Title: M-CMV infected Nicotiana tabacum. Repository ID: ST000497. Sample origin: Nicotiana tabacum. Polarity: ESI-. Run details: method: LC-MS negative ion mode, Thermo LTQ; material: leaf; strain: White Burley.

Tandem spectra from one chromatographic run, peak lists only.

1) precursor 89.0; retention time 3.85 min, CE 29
"No.","mz","Int."
"1","61.0","0.1"
"2","88.8","100.0"

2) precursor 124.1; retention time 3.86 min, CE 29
"No.","mz","Int."
"1","59.8","5.2"
"2","61.7","100.0"
"3","79.1","13.9"
"4","79.7","61.7"
"5","97.0","5.7"
"6","103.8","6.4"
"7","104.9","7.9"
"8","123.7","82.6"

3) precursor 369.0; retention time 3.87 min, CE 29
"No.","mz","Int."
"1","112.8","7.2"
"2","118.7","7.4"
"3","130.9","3.2"
"4","142.9","14.7"
"5","161.0","11.9"
"6","178.9","100.0"
"7","350.2","5.3"

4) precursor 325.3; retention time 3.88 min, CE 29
"No.","mz","Int."
"1","263.2","55.1"
"2","264.2","8.4"
"3","279.2","28.4"
"4","280.2","5.0"
"5","289.1","10.4"
"6","307.1","100.0"
"7","308.2","16.7"

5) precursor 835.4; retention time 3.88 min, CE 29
"No.","mz","Int."
"1","712.3","4.9"
"2","727.3","4.1"
"3","771.4","31.2"
"4","772.4","13.0"
"5","803.4","100.0"
"6","804.4","31.0"

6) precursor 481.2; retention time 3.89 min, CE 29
"No.","mz","Int."
"1","172.9","100.0"
"2","275.1","7.7"
"3","307.1","31.1"
"4","449.2","44.6"

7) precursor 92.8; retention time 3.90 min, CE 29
"No.","mz","Int."
"1","71.9","0.1"
"2","92.8","100.0"

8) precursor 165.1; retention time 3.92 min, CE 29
"No.","mz","Int."
"1","73.8","6.7"
"2","74.7","7.8"
"3","92.8","9.0"
"4","100.8","6.6"
"5","101.8","9.9"
"6","102.9","4.6"
"7","120.8","11.4"
"8","132.8","13.1"
"9","135.9","8.9"
"10","136.9","35.8"
"11","146.9","100.0"
"12","148.0","11.6"
"13","149.0","31.2"
"14","164.9","14.4"

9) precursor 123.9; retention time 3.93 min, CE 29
"No.","mz","Int."
"1","59.8","7.0"
"2","61.6","100.0"
"3","79.1","22.3"
"4","79.8","48.7"
"5","90.7","4.8"
"6","104.9","12.7"
"7","123.7","97.1"

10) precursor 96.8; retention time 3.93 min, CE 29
"No.","mz","Int."
"1","52.8","3.1"
"2","96.7","100.0"

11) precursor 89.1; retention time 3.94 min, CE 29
"No.","mz","Int."
"1","57.0","0.1"
"2","71.0","0.1"
"3","76.0","0.1"
"4","88.7","100.0"

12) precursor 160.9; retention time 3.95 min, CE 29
"No.","mz","Int."
"1","58.8","8.1"
"2","72.8","22.8"
"3","88.7","22.6"
"4","96.8","15.7"
"5","100.8","29.6"
"6","112.8","27.0"
"7","114.9","13.1"
"8","116.8","100.0"
"9","125.0","8.8"
"10","129.7","8.2"
"11","130.9","45.0"
"12","132.7","47.7"
"13","142.9","15.5"
"14","160.9","26.2"

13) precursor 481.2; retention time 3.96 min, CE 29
"No.","mz","Int."
"1","173.0","4.2"
"2","274.9","5.7"
"3","307.1","6.7"
"4","449.2","100.0"
"5","450.2","5.9"

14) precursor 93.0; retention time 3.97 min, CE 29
"No.","mz","Int."
"1","75.9","0.1"
"2","92.8","100.0"

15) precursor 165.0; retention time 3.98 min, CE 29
"No.","mz","Int."
"1","73.7","9.7"
"2","74.8","7.6"
"3","92.8","7.8"
"4","100.9","5.8"
"5","101.9","7.9"
"6","121.0","11.3"
"7","132.9","15.3"
"8","135.8","10.1"
"9","136.8","43.4"
"10","146.9","100.0"
"11","148.0","13.6"
"12","148.9","46.5"
"13","149.9","4.8"
"14","165.0","20.1"

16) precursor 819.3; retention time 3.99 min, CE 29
"No.","mz","Int."
"1","257.1","4.2"
"2","301.1","10.5"
"3","337.2","3.6"
"4","517.2","100.0"
"5","518.3","5.1"
"6","696.4","4.6"
"7","697.4","3.6"
"8","743.4","3.0"
"9","775.4","12.4"
"10","787.3","22.9"

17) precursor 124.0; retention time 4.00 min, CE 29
"No.","mz","Int."
"1","59.8","8.4"
"2","61.8","85.5"
"3","79.0","15.8"
"4","79.7","82.1"
"5","80.9","3.8"
"6","90.8","2.7"
"7","96.8","2.9"
"8","103.8","2.7"
"9","104.9","6.2"
"10","123.7","100.0"

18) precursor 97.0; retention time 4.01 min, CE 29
"No.","mz","Int."
"1","52.8","2.5"
"2","96.7","100.0"

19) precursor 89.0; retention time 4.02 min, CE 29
"No.","mz","Int."
"1","87.8","20.4"
"2","88.8","100.0"

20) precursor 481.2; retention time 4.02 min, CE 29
"No.","mz","Int."
"1","449.1","100.0"

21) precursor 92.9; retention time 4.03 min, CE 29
"No.","mz","Int."
"1","91.9","18.1"
"2","92.8","100.0"

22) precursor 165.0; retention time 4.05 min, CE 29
"No.","mz","Int."
"1","73.7","7.9"
"2","74.8","9.3"
"3","92.8","6.4"
"4","100.8","5.2"
"5","101.9","7.7"
"6","120.8","13.3"
"7","131.8","5.4"
"8","132.8","11.7"
"9","135.8","7.7"
"10","136.8","37.1"
"11","146.9","100.0"
"12","148.1","13.5"
"13","148.9","32.4"
"14","165.0","16.3"

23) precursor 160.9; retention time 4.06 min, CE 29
"No.","mz","Int."
"1","72.9","14.8"
"2","82.7","6.0"
"3","88.6","16.3"
"4","96.9","9.7"
"5","98.8","6.2"
"6","100.8","21.7"
"7","112.9","17.4"
"8","114.9","6.7"
"9","116.8","100.0"
"10","130.0","8.6"
"11","130.9","36.4"
"12","132.8","38.6"
"13","142.9","12.3"
"14","161.1","13.7"

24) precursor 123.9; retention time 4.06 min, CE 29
"No.","mz","Int."
"1","59.8","3.4"
"2","61.7","100.0"
"3","79.5","71.9"
"4","90.7","7.8"
"5","104.8","13.3"
"6","123.8","98.3"

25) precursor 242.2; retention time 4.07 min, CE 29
"No.","mz","Int."
"1","181.1","62.4"
"2","182.1","6.9"
"3","225.1","100.0"
"4","226.1","11.3"

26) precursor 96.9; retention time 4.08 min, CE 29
"No.","mz","Int."
"1","52.7","2.4"
"2","96.8","100.0"

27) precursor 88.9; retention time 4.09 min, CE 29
"No.","mz","Int."
"1","87.8","23.2"
"2","88.7","100.0"

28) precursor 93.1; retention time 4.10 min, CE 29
"No.","mz","Int."
"1","72.0","0.1"
"2","72.9","0.4"
"3","74.0","0.1"
"4","90.0","0.1"
"5","90.9","0.1"
"6","92.8","100.0"

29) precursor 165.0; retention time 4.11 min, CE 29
"No.","mz","Int."
"1","73.9","10.7"
"2","74.9","6.5"
"3","75.8","4.7"
"4","92.9","8.2"
"5","100.9","7.6"
"6","101.8","8.7"
"7","120.9","10.2"
"8","132.9","15.0"
"9","135.9","10.6"
"10","137.0","31.3"
"11","146.9","100.0"
"12","148.0","10.9"
"13","148.9","28.0"
"14","164.8","15.8"

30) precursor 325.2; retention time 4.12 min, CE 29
"No.","mz","Int."
"1","171.1","30.8"
"2","191.1","5.5"
"3","201.1","5.7"
"4","209.2","18.2"
"5","211.2","6.4"
"6","235.2","10.7"
"7","237.1","8.9"
"8","245.0","14.9"
"9","249.1","31.7"
"10","267.1","31.1"
"11","268.2","7.0"
"12","289.2","47.0"
"13","307.1","100.0"
"14","308.3","12.2"

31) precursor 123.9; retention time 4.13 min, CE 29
"No.","mz","Int."
"1","59.7","10.2"
"2","61.0","3.9"
"3","61.7","71.5"
"4","79.6","81.9"
"5","90.8","9.6"
"6","96.9","2.6"
"7","103.6","3.6"
"8","104.9","13.3"
"9","105.9","2.7"
"10","107.9","3.1"
"11","123.8","100.0"

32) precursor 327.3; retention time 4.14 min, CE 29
"No.","mz","Int."
"1","170.9","100.0"
"2","172.1","10.1"
"3","201.1","17.9"
"4","209.1","4.0"
"5","210.5","3.5"
"6","211.2","8.4"
"7","221.1","6.0"
"8","229.1","27.2"
"9","239.1","11.8"
"10","290.4","9.4"
"11","291.3","31.0"
"12","292.3","5.5"
"13","308.3","5.3"
"14","309.2","21.5"

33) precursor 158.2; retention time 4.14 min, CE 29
"No.","mz","Int."
"1","157.0","4.5"
"2","158.0","100.0"

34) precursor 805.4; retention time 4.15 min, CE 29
"No.","mz","Int."
"1","682.2","3.1"
"2","773.4","100.0"
"3","774.4","17.4"

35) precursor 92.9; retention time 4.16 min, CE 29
"No.","mz","Int."
"1","91.8","7.9"
"2","92.8","100.0"

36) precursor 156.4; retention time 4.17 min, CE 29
"No.","mz","Int."
"1","84.0","0.1"
"2","96.0","0.1"
"3","111.9","0.1"
"4","112.9","0.1"
"5","113.9","0.1"
"6","124.0","0.1"
"7","124.9","0.1"
"8","128.1","0.1"
"9","129.0","0.1"
"10","136.0","0.1"
"11","137.1","0.1"
"12","138.1","0.1"
"13","156.3","100.0"

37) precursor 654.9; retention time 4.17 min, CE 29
"No.","mz","Int."
"1","327.3","100.0"

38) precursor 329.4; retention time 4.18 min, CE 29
"No.","mz","Int."
"1","171.0","16.7"
"2","172.1","19.2"
"3","209.1","9.3"
"4","210.1","17.4"
"5","211.1","27.1"
"6","212.2","43.3"
"7","222.0","13.9"
"8","229.1","45.1"
"9","230.0","100.0"
"10","231.0","12.4"
"11","240.1","14.7"
"12","292.2","76.3"
"13","293.1","9.8"
"14","310.1","28.5"

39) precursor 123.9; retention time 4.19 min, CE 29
"No.","mz","Int."
"1","61.7","63.6"
"2","79.5","43.4"
"3","80.7","2.7"
"4","90.9","7.7"
"5","96.9","6.8"
"6","104.9","12.0"
"7","123.7","100.0"

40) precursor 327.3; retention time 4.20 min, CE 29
"No.","mz","Int."
"1","171.0","68.8"
"2","172.1","7.2"
"3","201.0","10.1"
"4","209.1","16.9"
"5","211.1","42.6"
"6","221.0","16.5"
"7","229.1","100.0"
"8","230.2","10.4"
"9","239.0","18.5"
"10","247.2","8.9"
"11","291.2","87.5"
"12","292.3","16.5"
"13","309.2","41.2"
"14","310.3","8.4"

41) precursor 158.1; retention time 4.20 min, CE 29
"No.","mz","Int."
"1","157.3","20.4"
"2","158.0","100.0"

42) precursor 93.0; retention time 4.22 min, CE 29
"No.","mz","Int."
"1","91.8","10.5"
"2","92.6","100.0"

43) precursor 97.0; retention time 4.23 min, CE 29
"No.","mz","Int."
"1","52.7","2.7"
"2","96.8","100.0"

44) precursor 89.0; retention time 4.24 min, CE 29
"No.","mz","Int."
"1","70.9","0.1"
"2","75.9","0.1"
"3","88.7","100.0"

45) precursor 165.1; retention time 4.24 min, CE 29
"No.","mz","Int."
"1","73.8","8.6"
"2","74.8","10.7"
"3","92.7","12.4"
"4","101.0","10.4"
"5","101.9","9.3"
"6","121.0","11.2"
"7","131.8","7.2"
"8","133.0","17.2"
"9","135.9","8.6"
"10","136.9","46.7"
"11","146.8","100.0"
"12","147.9","10.9"
"13","148.7","25.3"
"14","165.0","22.4"

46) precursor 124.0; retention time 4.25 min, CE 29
"No.","mz","Int."
"1","59.7","15.1"
"2","61.7","100.0"
"3","78.7","3.6"
"4","79.6","80.6"
"5","90.8","4.7"
"6","91.7","3.5"
"7","104.8","9.8"
"8","123.8","96.8"

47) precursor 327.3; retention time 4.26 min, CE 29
"No.","mz","Int."
"1","171.0","100.0"
"2","172.1","8.7"
"3","183.1","4.7"
"4","200.9","32.5"
"5","211.1","11.1"
"6","213.1","12.6"
"7","229.1","18.4"
"8","239.1","5.9"
"9","273.1","10.0"
"10","291.2","39.2"
"11","292.3","4.9"
"12","308.3","5.9"
"13","309.3","67.9"
"14","310.3","9.6"

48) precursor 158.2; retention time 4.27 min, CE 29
"No.","mz","Int."
"1","157.1","15.3"
"2","158.0","100.0"

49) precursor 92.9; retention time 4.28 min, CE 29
"No.","mz","Int."
"1","92.0","13.3"
"2","92.7","100.0"

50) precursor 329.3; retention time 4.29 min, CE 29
"No.","mz","Int."
"1","144.9","3.5"
"2","183.0","42.0"
"3","184.1","5.0"
"4","195.1","7.7"
"5","213.1","5.2"
"6","293.2","12.5"
"7","310.6","6.3"
"8","311.2","100.0"
"9","312.3","20.5"

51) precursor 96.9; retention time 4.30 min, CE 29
"No.","mz","Int."
"1","52.7","2.7"
"2","96.7","100.0"

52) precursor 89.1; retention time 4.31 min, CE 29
"No.","mz","Int."
"1","58.9","0.1"
"2","74.9","0.1"
"3","77.1","0.1"
"4","88.7","100.0"

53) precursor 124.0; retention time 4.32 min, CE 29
"No.","mz","Int."
"1","59.8","7.2"
"2","61.8","74.2"
"3","79.7","75.5"
"4","91.0","3.9"
"5","96.8","2.9"
"6","103.9","3.6"
"7","104.8","11.6"
"8","123.8","100.0"

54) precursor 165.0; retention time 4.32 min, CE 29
"No.","mz","Int."
"1","73.8","13.4"
"2","74.8","11.6"
"3","92.8","10.9"
"4","101.1","13.8"
"5","101.9","14.4"
"6","121.0","13.3"
"7","132.9","16.7"
"8","135.9","13.3"
"9","136.9","55.1"
"10","146.2","8.6"
"11","146.8","100.0"
"12","148.2","16.8"
"13","148.9","26.0"
"14","165.0","25.3"

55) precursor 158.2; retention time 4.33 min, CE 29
"No.","mz","Int."
"1","157.1","17.9"
"2","158.0","100.0"

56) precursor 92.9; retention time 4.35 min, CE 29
"No.","mz","Int."
"1","90.9","0.7"
"2","92.8","100.0"

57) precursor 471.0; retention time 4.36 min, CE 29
"No.","mz","Int."
"1","170.9","3.4"
"2","207.0","3.6"
"3","224.1","3.3"
"4","227.0","5.3"
"5","291.1","3.4"
"6","356.3","3.7"
"7","357.3","3.3"
"8","373.2","100.0"
"9","427.2","8.1"
"10","438.3","4.0"
"11","451.6","4.1"
"12","453.1","4.4"
"13","462.8","3.6"
"14","471.1","7.8"

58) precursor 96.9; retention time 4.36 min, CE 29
"No.","mz","Int."
"1","52.7","2.1"
"2","96.7","100.0"

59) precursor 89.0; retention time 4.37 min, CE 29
"No.","mz","Int."
"1","74.9","0.2"
"2","88.8","100.0"

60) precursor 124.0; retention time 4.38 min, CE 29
"No.","mz","Int."
"1","59.7","8.4"
"2","61.7","67.0"
"3","78.7","2.8"
"4","79.7","50.7"
"5","80.8","2.7"
"6","90.8","6.9"
"7","97.0","2.8"
"8","104.9","10.6"
"9","108.9","2.7"
"10","123.8","100.0"
